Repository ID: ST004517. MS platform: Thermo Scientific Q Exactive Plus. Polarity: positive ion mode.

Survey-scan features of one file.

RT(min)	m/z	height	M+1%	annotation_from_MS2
0.65	128.019	3.1e7	3
0.65	151.035	2.9e7	3
0.65	110.009	2.7e7	3
0.65	82.537	2.7e7	-
0.65	94.045	1.7e7	1
0.65	91.542	1.1e7	-
0.65	100.024	1.1e7	13
0.65	123.040	7.5e6	12
0.65	83.536	7.1e6	-
0.65	90.526	6.1e6	-
0.65	241.999	5.1e6	-
0.65	83.038	4.8e6	-
0.65	84.960	4.2e6	-
0.65	125.986	4.1e6	-
0.65	84.011	4.0e6	-
0.67	149.953	4.6e6	-
0.69	309.165	2.5e8	13	fructosyl-lysine, C12H24N2O7 [M+H]+
0.69	130.086	5.5e7	7
0.69	146.081	4.5e7	1
0.69	471.218	1.8e7	20	C18H35N2O12+
0.69	123.078	1.2e7	-
0.69	133.097	1.1e7	-
0.69	114.073	7.6e6	-
0.69	148.116	7.6e6	-
0.69	116.070	7.5e6	-
0.69	246.181	4.3e6	10
0.71	156.077	4.0e7	6	C6H9N3O2 [M+H]+
0.71	110.071	6.9e6	-
0.72	189.159	4.2e7	9	Nepsilon,nepsilon,nepsilon-trimethyllysine, C9H20N2O2 [M+H]+
0.72	331.147	1.8e7	12	C12H24N2NaO7+
0.72	175.119	8.6e6	-	Arginine, C6H14N4O2 [M+H]+
0.72	178.059	5.9e6	-
0.72	347.121	4.3e6	-
0.74	357.249	1.6e7	16
0.74	266.160	1.1e7	-
0.76	319.161	1.5e7	11	C12H23N4O6+
0.76	90.055	1.5e7	-
0.76	179.128	1.2e7	20
0.76	262.140	9.7e6	-
0.76	851.263	9.5e6	30
0.76	290.146	9.4e6	-
0.76	246.095	7.4e6	-	C8H17NNaO6+
0.76	145.576	5.0e6	-
0.76	146.081	3.9e6	-
0.77	147.076	6.1e7	5	Glutamine, C5H10N2O3 [M+H]+
0.77	689.210	2.5e7	26
0.77	134.045	2.2e7	-
0.77	224.113	1.5e7	9
0.77	221.077	1.5e7	8
0.77	248.088	1.4e7	10
0.77	105.110	1.1e7	-
0.77	134.117	1.1e7	-
0.77	106.050	9.1e6	-
0.77	230.102	7.6e6	-
0.77	198.085	7.2e6	-
0.77	309.129	6.6e6	11
0.77	705.184	6.5e6	31
0.77	214.059	5.1e6	-
0.77	167.073	5.1e6	-
0.77	206.102	4.8e6	-
0.77	225.123	4.6e6	-
0.77	275.135	4.3e6	-
0.77	133.061	4.0e6	-
0.78	148.060	2.9e8	6
0.78	176.103	9.0e7	7	Citrulline, C6H13N3O3 [M+H]+
0.78	130.050	8.9e7	6
0.78	159.076	5.1e7	6
0.78	219.026	4.7e7	7
0.78	191.066	4.6e7	6	C6H11N2O5+
0.78	266.123	3.7e7	10	C10H20NO7+
0.78	436.240	3.5e7	21
0.78	209.618	3.1e7	18
0.78	120.065	3.0e7	-
0.78	527.157	2.9e7	21
0.78	379.120	2.5e7	15
0.78	258.110	2.3e7	-
0.78	383.115	2.1e7	-
0.78	162.112	2.0e7	7
0.78	381.079	1.8e7	13
0.78	102.055	1.6e7	-
0.78	439.142	1.4e7	20
0.78	490.176	1.3e7	-
0.78	543.131	1.2e7	21
0.78	126.022	1.1e7	-
0.78	252.108	9.5e6	-
0.78	301.150	8.3e6	12
0.78	395.094	8.2e6	-
0.78	247.140	7.8e6	-
0.78	504.191	7.8e6	-
0.78	652.228	7.5e6	26
0.78	304.150	7.4e6	15
0.78	173.056	6.2e6	-
0.78	455.115	5.7e6	-
0.78	253.129	5.5e6	-
0.78	234.097	5.4e6	-
0.78	814.280	5.3e6	33
0.78	200.613	5.2e6	-
0.78	255.134	4.9e6	-
0.78	342.139	4.5e6	11
0.78	272.171	4.5e6	-
0.78	113.071	4.2e6	-
0.78	184.073	3.8e6	-
0.78	432.170	3.7e6	16
0.79	203.052	2.6e8	6
0.79	114.066	7.9e7	-
0.79	365.105	3.5e7	13
0.79	229.129	3.0e7	10	C9H17N4O3+
0.79	262.103	2.2e7	12
0.79	217.068	1.7e7	-
0.79	198.097	1.2e7	-
0.79	98.984	8.7e6	-
0.79	191.102	6.3e6	-
0.79	406.131	5.7e6	-
0.79	177.087	4.5e6	-
0.79	319.124	4.3e6	-
0.79	363.114	4.2e6	-
0.79	282.118	4.0e6	-
0.80	132.077	8.9e8	4
0.80	277.089	3.2e7	-
0.80	310.113	1.9e7	13	C11H20NO9+
0.80	235.092	1.4e7	-
0.80	85.028	1.3e7	-
0.80	325.113	1.3e7	12
0.80	97.028	1.2e7	-
0.80	293.063	1.1e7	-
0.80	145.049	1.0e7	-
0.80	127.039	9.4e6	-
0.80	263.146	8.9e6	-
0.80	133.074	8.8e6	-
0.80	360.150	8.3e6	13
0.80	276.119	7.2e6	-
0.80	163.060	6.9e6	-
0.80	402.160	6.4e6	-
0.80	522.202	5.3e6	23
0.80	336.103	5.2e6	-
0.80	332.095	4.8e6	-
0.80	180.086	4.5e6	-
0.81	116.070	9.4e7	4
0.81	104.070	2.5e7	-
0.81	204.086	2.3e7	9	C8H14NO5+
0.81	178.053	1.9e7	-	C6H12NO3S+
0.81	146.117	1.2e7	-	C7H16NO2+
0.81	202.071	1.1e7	-
0.81	138.055	8.2e6	-
0.81	244.079	7.1e6	-
0.81	161.092	6.7e6	-
0.81	384.150	4.2e6	-
0.81	171.076	4.2e6	-
0.83	176.092	2.2e7	7	C7H14NO4+
0.83	339.176	1.2e7	-
0.83	263.087	1.2e7	8
0.83	244.093	1.1e7	-
0.83	190.107	1.1e7	-
0.83	222.097	1.0e7	-
0.83	131.118	9.9e6	-
0.83	219.097	8.1e6	-
0.83	246.061	7.7e6	-
0.83	277.103	6.6e6	-
0.83	186.076	6.5e6	-
0.83	292.114	5.9e6	-
0.83	201.087	5.3e6	-
0.84	118.086	5.7e8	5
0.84	101.060	9.7e7	-
0.84	100.076	5.9e7	-
0.84	205.082	2.0e7	7	C7H13N2O5+
0.84	112.050	1.8e7	-
0.84	256.081	1.6e7	10	C11H14NO6+
0.84	141.066	1.5e7	-
0.84	176.128	7.9e6	-
0.84	320.109	7.9e6	12
0.84	124.039	6.2e6	-
0.84	324.130	5.8e6	-
0.84	203.102	5.6e6	-
0.84	173.092	5.0e6	-
0.84	278.123	4.6e6	-
0.84	128.071	3.9e6	-
0.84	246.134	3.8e6	-
0.85	182.081	9.0e7	9	C9H12NO3+
0.85	150.058	4.9e7	7
0.85	255.134	3.9e7	-	C12H19N2O4+
0.85	189.123	1.3e7	-
0.85	241.155	1.2e7	-
0.85	244.129	9.9e6	-
0.85	321.129	9.7e6	-
0.85	187.108	9.3e6	-
0.85	230.158	9.1e6	-
0.85	280.139	9.0e6	-
0.85	247.129	8.9e6	-
0.85	153.041	8.2e6	-
0.85	219.134	8.1e6	-
0.85	215.139	8.0e6	-
0.85	230.114	7.4e6	-
0.85	162.058	6.9e6	-
0.85	162.076	6.6e6	-
0.85	217.118	6.6e6	-
0.85	175.108	6.6e6	-
0.85	86.096	6.4e6	-	C5H12N+
0.85	426.153	6.3e6	16
0.85	233.150	6.2e6	-
0.85	233.113	5.9e6	-	C9H17N2O5+
0.85	144.102	5.6e6	-
0.85	274.092	5.6e6	-
0.85	174.076	5.3e6	-
0.85	434.188	5.1e6	-
0.85	205.118	5.0e6	-
0.85	231.097	4.4e6	-
0.85	261.144	4.0e6	-
0.85	203.139	4.0e6	-
0.85	250.128	3.9e6	-
0.85	263.110	3.8e6	-
0.85	348.140	3.8e6	-
0.86	132.102	3.9e7	-	C6H14NO2+
0.87	86.096	2.4e7	11	C5H12N+
0.91	132.102	1.6e8	6	C6H14NO2+
0.91	217.155	3.8e6	12
0.94	114.091	4.2e6	-
0.99	166.086	8.9e6	9
0.99	120.081	4.5e6	7
1.26	118.086	5.7e7	5
1.26	97.028	4.3e6	5	C5H5O2+
1.26	325.113	4.3e6	13
1.26	209.618	3.8e6	15
1.26	85.028	3.8e6	-
1.27	130.050	4.1e7	6
1.27	133.032	1.9e7	-	C5H9O2S+
1.27	255.134	1.7e7	13
1.27	124.039	1.4e7	-
1.27	162.058	1.4e7	8
1.27	229.155	1.2e7	10
1.27	169.036	8.1e6	-	Uric acid, C5H4N4O3 [M+H]+
1.27	166.072	7.1e6	-
1.27	274.092	6.5e6	12	C11H16NO7+
1.27	113.034	6.2e6	-
1.27	145.133	6.1e6	-
1.27	84.044	5.2e6	-
1.27	187.108	4.9e6	-
1.27	280.139	4.7e6	12
1.27	303.118	4.5e6	-
1.27	217.118	4.3e6	-	H-thr-pro-oh, C9H16N2O4 [M+H]+
1.27	104.053	4.3e6	-
1.27	224.128	4.1e6	-
1.27	105.068	4.1e6	-
1.27	345.140	4.0e6	-
1.33	136.076	1.1e7	8	C8H10NO+
1.35	182.081	7.8e7	10	C9H12NO3+
1.35	165.054	1.4e7	9
1.35	123.044	4.5e6	8
1.37	166.086	7.0e6	9	C9H12NO2+
1.38	249.054	5.7e6	8	C8H13N2O5S+
1.39	86.096	3.8e6	-
1.41	101.023	6.5e6	-
1.45	189.123	4.6e6	8
1.46	101.023	1.2e7	4
1.48	137.046	4.5e6	5
1.50	86.096	3.5e7	6
1.54	86.096	1.5e7	-
1.55	86.060	4.5e6	4
1.62	132.102	1.5e8	0
1.62	86.096	3.5e7	0
1.62	133.105	1.0e7	2
1.70	137.046	4.0e6	5
1.75	88.076	4.0e6	-
1.80	88.076	6.8e6	-
1.82	151.096	4.0e6	6
1.84	265.085	4.3e6	9
1.85	88.076	1.7e7	-
1.98	88.076	5.3e7	-
2.05	114.091	4.3e6	-
2.07	88.076	5.9e7	0
2.10	88.076	4.4e7	-
2.11	88.076	3.2e7	-
2.19	88.076	1.0e7	-	C4H10NO+
2.23	114.091	4.5e6	-
2.25	88.076	6.0e6	-	C4H10NO+
2.32	100.076	8.4e6	-
2.46	100.076	1.7e7	-
2.50	120.081	2.0e7	-
2.50	100.075	1.9e7	-
2.60	100.076	3.0e7	0
2.64	120.081	4.6e7	0
2.67	166.086	1.1e8	10
2.67	120.081	5.5e7	0
2.67	121.084	4.7e6	4
2.67	103.054	4.0e6	8
2.86	114.091	6.0e6	-
3.02	114.091	6.8e6	-
3.20	114.091	7.7e6	-
3.27	114.091	7.9e6	-
3.35	240.180	1.0e7	11
3.36	195.123	1.2e7	8
3.49	254.160	4.8e6	10	C10H24NO6+
3.58	114.091	1.0e7	-
3.63	114.091	1.1e7	-
3.84	114.091	1.4e7	-
3.91	114.091	1.5e7	-
4.02	114.091	1.8e7	-
4.03	247.129	1.1e7	11	C10H19N2O5+
4.07	255.134	6.8e6	12
4.07	237.123	4.3e6	12	C12H17N2O3+
4.11	114.091	2.0e7	-
4.19	114.091	2.0e7	-
4.31	298.186	4.5e6	13
4.36	114.091	2.3e7	-
4.40	231.170	9.5e6	11	C11H23N2O3+
4.46	239.149	4.3e7	11
4.46	284.207	1.7e7	14
4.46	256.175	1.5e7	11	C10H22O6 [M+NH4]+
4.46	286.140	1.2e7	13
4.50	205.097	5.4e7	12
4.50	188.070	3.4e7	12
4.54	114.091	2.5e7	7
4.54	298.186	8.7e6	12	C12H28NO7+
4.54	253.128	7.7e6	10
4.54	270.155	6.6e6	10
4.56	229.155	9.7e6	11
4.75	281.113	1.5e7	14
4.83	114.091	3.3e7	-
4.92	295.129	2.9e7	15
4.95	316.684	5.5e6	31
4.95	342.212	4.6e6	15	C14H32NO8+
5.03	328.233	1.8e7	15
5.04	300.201	4.4e7	13
5.04	283.175	2.4e7	13
5.10	144.081	1.5e7	11	C10H10N+
5.13	314.181	1.4e7	13
5.13	342.212	8.4e6	16
5.13	297.154	4.4e6	12
5.15	114.091	4.2e7	-
5.23	114.091	4.4e7	-
5.28	245.186	5.2e6	12
5.35	130.159	1.2e7	9
5.48	344.228	6.1e7	16	C14H30O8 [M+NH4]+
5.48	327.201	1.6e7	15
5.48	372.259	9.7e6	17
5.55	284.170	4.8e6	12	C11H26NO7+
5.59	358.207	1.6e7	16
5.59	270.150	5.2e6	13
5.59	386.238	5.2e6	17	C16H36NO9+
5.59	245.186	4.3e6	12
5.68	231.113	3.9e6	13
5.72	314.217	3.9e6	13
5.86	388.254	6.2e7	18	C16H34O9 [M+NH4]+
5.86	371.227	1.2e7	17
5.86	416.285	7.0e6	19
5.94	291.086	9.9e6	17
5.97	402.233	1.5e7	17
6.05	293.102	1.7e7	17
6.05	114.091	1.7e7	-
6.05	275.091	5.2e6	16
6.05	139.039	4.0e6	7
6.07	328.196	9.1e6	14
6.12	114.091	1.6e7	-
6.12	358.243	4.0e6	16
6.20	432.280	5.6e7	20
6.20	415.253	9.9e6	20
6.20	460.311	5.7e6	23
6.24	114.091	1.5e7	-
6.31	446.259	1.5e7	20
6.33	114.091	1.5e7	-
6.49	476.306	5.8e7	23
6.49	114.091	1.4e7	-
6.49	372.223	1.0e7	16
6.49	459.280	9.9e6	21
6.49	504.337	5.3e6	25
6.51	209.117	4.3e6	12
6.54	227.128	1.3e7	13	C12H19O4+
6.60	490.285	1.2e7	22
6.69	347.185	9.2e6	22
6.69	544.274	4.4e6	28
6.75	520.332	4.4e7	24
6.75	503.305	8.2e6	25
6.86	416.249	1.2e7	18
6.88	534.311	1.4e7	25
6.98	433.112	1.2e8	24
7.00	564.358	4.5e7	26	dodecaethylene glycol, C24H50O13 [M+NH4]+
7.00	547.331	8.9e6	25
7.13	578.337	1.0e7	27
7.18	460.275	9.7e6	22
7.22	608.384	3.4e7	29	HO-PEG13-OH, C26H54O14 [M+NH4]+
7.22	296.183	5.8e6	29
7.22	591.358	4.6e6	27
7.22	304.696	4.1e6	26
7.29	291.097	1.9e7	15
7.35	622.364	8.9e6	29
7.43	652.411	2.5e7	31
7.43	335.222	2.3e7	33
7.43	326.709	1.6e7	33
7.43	318.196	1.2e7	31
7.46	504.301	9.6e6	24
7.56	666.390	6.3e6	30
7.56	342.212	4.5e6	30
7.62	357.235	3.9e7	33
7.62	348.722	2.1e7	34
7.62	340.209	1.4e7	34
7.62	696.436	1.3e7	34
7.71	548.327	7.6e6	26
7.75	364.225	1.0e7	32
7.75	355.712	5.1e6	34
7.81	379.248	3.9e7	38
7.81	370.735	2.5e7	36
